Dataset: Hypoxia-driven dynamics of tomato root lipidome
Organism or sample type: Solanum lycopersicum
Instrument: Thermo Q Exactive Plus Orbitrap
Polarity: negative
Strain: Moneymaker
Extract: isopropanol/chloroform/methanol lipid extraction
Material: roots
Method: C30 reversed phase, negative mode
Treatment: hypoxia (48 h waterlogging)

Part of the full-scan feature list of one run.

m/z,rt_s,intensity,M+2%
895.667,1349,5.8e4,-
113.023,1350,3.0e5,-
158.892,1350,7.0e4,-
888.671,1352,2.6e5,16
843.636,1355,4.2e5,18
976.738,1356,2.6e5,18
740.642,1359,2.0e5,10
103.039,1361,1.8e5,-
698.631,1361,1.3e5,-
216.853,1361,1.2e5,-
854.619,1361,1.0e5,-
961.548,1361,7.8e4,-
808.630,1362,9.3e4,-
112.946,1364,2.0e5,-
158.892,1364,5.8e4,-
438.209,1364,5.4e4,-
220.877,1366,2.9e5,-
112.981,1366,2.3e5,-
112.980,1366,2.1e5,-
190.888,1366,1.6e5,-
765.625,1366,1.3e5,25
811.631,1366,1.1e5,-
127.039,1366,1.0e5,-
552.202,1366,8.9e4,-
583.137,1366,6.3e4,-
333.856,1366,5.3e4,-
210.848,1366,5.2e4,-
118.923,1367,4.3e5,-
134.893,1367,3.9e5,-
916.710,1367,2.1e5,22
188.887,1367,1.2e5,-
164.895,1367,9.1e4,-
128.927,1367,8.5e4,-
192.890,1367,6.6e4,-
119.923,1367,5.4e4,-
136.890,1369,1.2e5,-
158.981,1369,6.0e4,-
115.879,1369,5.8e4,-
167.070,1369,5.7e4,-
261.914,1371,1.4e5,-
843.636,1371,1.4e5,-
727.621,1371,1.1e5,-
664.624,1371,9.8e4,-
112.998,1371,9.1e4,-
102.931,1371,9.0e4,-
700.602,1371,8.0e4,50
158.909,1371,5.8e4,-
898.655,1372,3.9e5,18
112.944,1372,1.5e5,-
384.263,1372,1.3e5,-
370.222,1374,4.6e5,-
869.652,1374,1.5e5,-
127.039,1374,1.0e5,-
111.007,1374,5.9e4,-
193.932,1374,5.1e4,-
796.629,1375,7.2e4,-
881.652,1377,3.5e5,22
728.642,1377,1.1e5,-
926.686,1377,5.9e4,-
842.619,1377,5.1e4,-
115.961,1379,5.5e4,-
191.107,1379,5.2e4,-
415.224,1380,2.2e5,-
186.887,1380,6.7e4,-
251.885,1380,6.4e4,-
115.916,1380,5.3e4,-
113.925,1382,5.2e5,-
142.928,1382,3.3e5,-
258.901,1382,3.1e5,-
236.083,1382,1.8e5,-
200.858,1382,1.5e5,-
228.906,1382,1.2e5,-
336.856,1382,8.6e4,-
115.959,1382,7.9e4,-
259.901,1382,7.8e4,-
158.968,1382,7.7e4,-
159.039,1382,7.6e4,-
157.900,1382,7.5e4,-
260.916,1382,7.3e4,-
115.915,1382,7.1e4,-
303.898,1382,6.3e4,-
334.855,1382,6.3e4,-
332.827,1382,5.4e4,-
160.934,1382,5.4e4,-
335.856,1382,5.1e4,-
112.944,1383,2.0e5,-
158.982,1383,8.0e4,-
884.638,1383,7.1e4,-
854.618,1383,5.5e4,-
112.980,1385,2.1e5,-
808.629,1385,7.6e4,-
800.618,1387,4.5e5,15
231.931,1387,3.5e5,-
216.853,1387,1.6e5,-
248.960,1387,1.2e5,-
740.642,1387,1.2e5,-
112.998,1387,7.8e4,-
239.060,1388,2.1e5,-
313.079,1388,1.7e5,-
165.040,1388,1.2e5,-
223.028,1388,7.3e4,-
101.634,1389,8.3e4,-
216.853,1394,2.7e5,-
990.753,1394,5.6e4,-
127.039,1395,1.0e5,-
131.034,1397,2.6e5,-
172.097,1397,7.4e4,-
158.892,1397,6.0e4,-
111.007,1397,5.6e4,-
121.028,1399,3.0e5,-
644.181,1399,6.4e4,-
112.945,1400,1.8e5,-
900.715,1400,8.3e4,-
895.667,1402,1.4e5,15
826.633,1402,1.0e5,-
188.100,1402,5.8e4,-
112.980,1403,1.9e5,-
158.892,1403,7.2e4,-
251.885,1403,5.6e4,-
694.636,1405,3.6e5,13
134.893,1405,3.2e5,-
219.878,1405,2.6e5,-
112.981,1405,1.9e5,-
258.901,1405,1.8e5,-
218.878,1405,1.5e5,-
643.179,1405,1.1e5,-
213.910,1405,9.3e4,-
200.858,1405,9.2e4,-
762.623,1405,8.9e4,-
112.990,1405,8.2e4,-
183.897,1405,7.5e4,-
189.888,1405,7.1e4,-
212.849,1405,6.8e4,-
808.613,1405,6.3e4,-
102.931,1405,6.0e4,-
209.849,1405,5.4e4,-
170.832,1405,5.2e4,-
210.848,1405,5.1e4,-
226.978,1407,5.8e5,-
222.878,1407,4.0e5,-
113.023,1407,2.9e5,-
114.933,1407,2.7e5,-
216.879,1407,2.5e5,-
224.880,1407,1.6e5,-
221.878,1407,1.5e5,-
668.620,1407,1.4e5,-
160.917,1407,1.4e5,-
187.888,1407,1.2e5,-
407.169,1407,1.1e5,-
127.039,1407,1.1e5,-
136.890,1407,9.6e4,-
180.972,1407,9.2e4,-
930.726,1407,8.6e4,-
204.940,1407,7.9e4,-
233.930,1407,7.3e4,-
158.968,1407,7.0e4,-
115.915,1407,6.1e4,-
146.927,1407,6.0e4,-
159.040,1407,6.0e4,-
236.930,1407,5.8e4,-
158.969,1407,5.7e4,-
336.856,1407,5.7e4,-
100.945,1407,5.2e4,-
838.633,1410,2.4e5,16
724.647,1410,2.1e5,11
112.946,1410,1.7e5,-
792.634,1410,7.8e4,-
112.998,1414,6.7e4,-
860.661,1417,1.1e5,-
952.738,1419,1.0e5,18
883.667,1420,2.9e5,17
113.988,1420,2.7e5,-
121.028,1420,2.0e5,-
898.699,1420,1.3e5,18
112.998,1422,7.6e4,-
112.980,1424,1.1e5,-
127.039,1424,1.0e5,-
894.621,1424,5.8e4,-
100.932,1425,5.5e5,-
113.988,1425,4.0e5,-
116.920,1425,3.0e5,-
814.634,1425,5.9e4,-
975.563,1426,9.7e4,-
974.564,1426,5.3e4,-
127.039,1426,1.0e5,-
712.647,1427,5.9e5,14
117.935,1429,5.2e5,-
383.259,1429,4.1e5,-
780.634,1429,1.6e5,-
597.189,1431,2.0e5,-
551.199,1431,2.0e5,-
912.670,1431,7.9e4,-
416.228,1431,5.6e4,-
160.990,1431,5.6e4,-
437.206,1432,1.8e5,-
407.169,1432,8.4e4,-
118.935,1432,7.6e4,-
193.038,1432,7.2e4,-
978.755,1432,6.6e4,-
189.920,1434,3.0e5,-
142.928,1434,2.4e5,-
112.946,1434,2.1e5,-
112.980,1434,2.0e5,-
113.024,1434,1.8e5,-
131.914,1434,1.3e5,-
236.930,1434,7.2e4,-
158.968,1434,6.5e4,-
158.981,1434,5.4e4,-
115.924,1434,5.3e4,-
145.923,1435,5.8e5,-
113.925,1435,3.7e5,-
133.922,1435,3.0e5,-
121.028,1435,2.9e5,-
114.933,1435,2.7e5,-
792.634,1435,2.1e5,-
224.880,1435,1.6e5,-
114.989,1435,1.5e5,-
160.917,1435,1.4e5,-
838.624,1435,1.4e5,-
353.213,1435,1.1e5,-
872.671,1435,9.6e4,-
112.998,1435,8.3e4,-
186.887,1435,8.2e4,-
101.923,1435,6.9e4,-
128.927,1435,5.7e4,-
180.883,1435,5.5e4,-
222.878,1437,4.0e5,-
138.018,1437,2.9e5,-
415.224,1437,2.0e5,-
164.894,1437,6.7e4,-
102.931,1437,6.4e4,-
158.982,1437,5.4e4,-
940.701,1437,5.1e4,-
113.023,1439,2.9e5,-
218.878,1439,1.5e5,-
127.039,1439,1.1e5,-
643.179,1439,8.6e4,-
192.890,1439,7.1e4,-
233.930,1439,5.5e4,-
433.369,1439,5.1e4,-
208.848,1439,5.1e4,-
220.877,1440,2.8e5,-
219.878,1440,2.7e5,-
112.980,1440,2.1e5,-
100.925,1440,2.0e5,-
112.987,1440,1.9e5,-
190.888,1440,1.6e5,-
341.857,1440,1.3e5,-
112.990,1440,8.3e4,-
161.893,1440,8.1e4,-
134.921,1440,8.0e4,-
189.888,1440,7.4e4,-
197.963,1440,7.1e4,-
206.883,1440,6.4e4,-
176.912,1440,6.3e4,-
438.209,1440,6.0e4,-
319.873,1440,5.9e4,-
193.931,1440,5.8e4,-
677.552,1440,5.7e4,-
334.855,1440,5.6e4,-
241.856,1440,5.5e4,-
257.908,1440,5.4e4,-
329.902,1440,5.3e4,-
173.868,1440,5.2e4,-
156.980,1442,4.3e5,-
118.923,1442,3.8e5,-
134.893,1442,3.1e5,-
160.973,1442,2.8e5,-
101.932,1442,2.6e5,-
216.879,1442,2.4e5,-
112.988,1442,2.3e5,-
112.945,1442,2.3e5,-
112.981,1442,2.2e5,-
147.920,1442,2.0e5,-
162.892,1442,2.0e5,-
145.930,1442,1.7e5,-
221.878,1442,1.6e5,-
342.855,1442,1.5e5,-
160.892,1442,1.4e5,-
258.901,1442,1.4e5,-
130.928,1442,1.2e5,-
156.894,1442,1.1e5,-
188.887,1442,1.1e5,-
213.910,1442,1.1e5,-
184.889,1442,1.0e5,-
187.888,1442,9.8e4,-
183.897,1442,9.6e4,-
228.906,1442,9.5e4,-
136.890,1442,9.5e4,-
180.972,1442,9.4e4,-
200.858,1442,7.7e4,-
251.885,1442,7.6e4,-
170.832,1442,7.6e4,-
173.925,1442,7.5e4,-
336.856,1442,6.9e4,-
271.016,1442,6.8e4,-
340.860,1442,6.4e4,-
210.916,1442,6.4e4,-
332.827,1442,6.4e4,-
101.940,1442,6.1e4,-
124.990,1442,6.0e4,-
203.883,1442,6.0e4,-
288.865,1442,5.8e4,-
112.991,1442,5.6e4,-
210.848,1442,5.3e4,-
115.915,1442,5.3e4,-
196.878,1442,5.2e4,-
157.900,1442,5.1e4,-
294.950,1442,5.1e4,-
814.634,1444,1.6e5,-
159.893,1444,1.1e5,-
290.866,1444,7.8e4,-
248.960,1445,2.4e5,-
158.990,1445,5.9e4,-
146.922,1447,3.5e5,-
754.657,1447,3.3e5,15
239.060,1447,1.4e5,-
313.079,1447,1.1e5,-
165.040,1447,1.0e5,-
822.645,1447,9.9e4,-
299.919,1447,7.7e4,-
223.028,1447,6.1e4,-
868.634,1447,6.0e4,-
928.702,1448,3.2e5,22
966.754,1448,1.1e5,-
193.027,1448,5.8e4,-
912.715,1451,8.0e4,13
983.733,1455,1.7e5,23
840.649,1457,2.2e5,-
121.028,1457,2.2e5,-
113.988,1458,3.6e5,-
991.746,1459,1.3e5,19
117.935,1460,2.8e5,-
127.039,1460,1.0e5,-
726.662,1461,2.2e5,-
160.973,1463,1.6e5,-
353.212,1463,1.0e5,-
708.652,1463,6.4e4,-
113.988,1464,6.1e5,-
852.649,1464,2.7e5,22
113.023,1464,2.6e5,-
134.893,1464,2.3e5,-
113.925,1464,2.2e5,-
118.923,1464,1.8e5,-
100.925,1464,1.5e5,-
101.932,1464,1.4e5,-
118.935,1464,5.3e4,-
341.240,1464,5.3e4,-
117.935,1466,4.3e5,-
222.878,1466,3.1e5,-
220.877,1466,1.9e5,-
189.920,1466,1.8e5,-
219.878,1466,1.8e5,-
216.879,1466,1.8e5,-
224.880,1466,1.4e5,-
190.888,1466,1.2e5,-
162.892,1466,1.2e5,-
248.960,1466,1.2e5,-
221.878,1466,1.1e5,-
597.189,1466,9.4e4,-
218.878,1466,9.4e4,-
184.889,1466,8.7e4,-
160.892,1466,8.7e4,-
160.917,1466,8.5e4,-
188.887,1466,8.5e4,-
130.928,1466,8.2e4,-
299.919,1466,7.2e4,-
158.892,1466,6.8e4,-
164.894,1466,6.4e4,-
643.179,1466,6.2e4,-
189.888,1466,6.1e4,-
258.901,1466,6.1e4,-
682.636,1466,5.7e4,-
161.893,1466,5.6e4,-
287.866,1466,5.4e4,-
290.866,1466,5.4e4,-
186.887,1466,5.3e4,-
116.920,1468,5.1e5,22
916.702,1468,3.5e5,12
145.923,1468,3.3e5,-
133.922,1468,1.8e5,-
187.888,1468,9.5e4,-
738.662,1468,8.8e4,-
156.894,1468,8.3e4,-
237.080,1468,7.1e4,-
416.228,1468,5.9e4,-
192.890,1468,5.5e4,-
209.849,1469,6.8e4,-
112.946,1471,1.8e5,-
136.890,1471,7.4e4,-
206.850,1471,5.9e4,-
113.024,1472,2.3e5,-
212.849,1472,1.0e5,-
210.848,1472,7.7e4,-
214.851,1472,5.5e4,-
340.236,1474,4.7e5,-
383.259,1474,4.1e5,5
156.980,1474,2.9e5,-
415.224,1474,2.1e5,-
437.206,1474,1.3e5,-
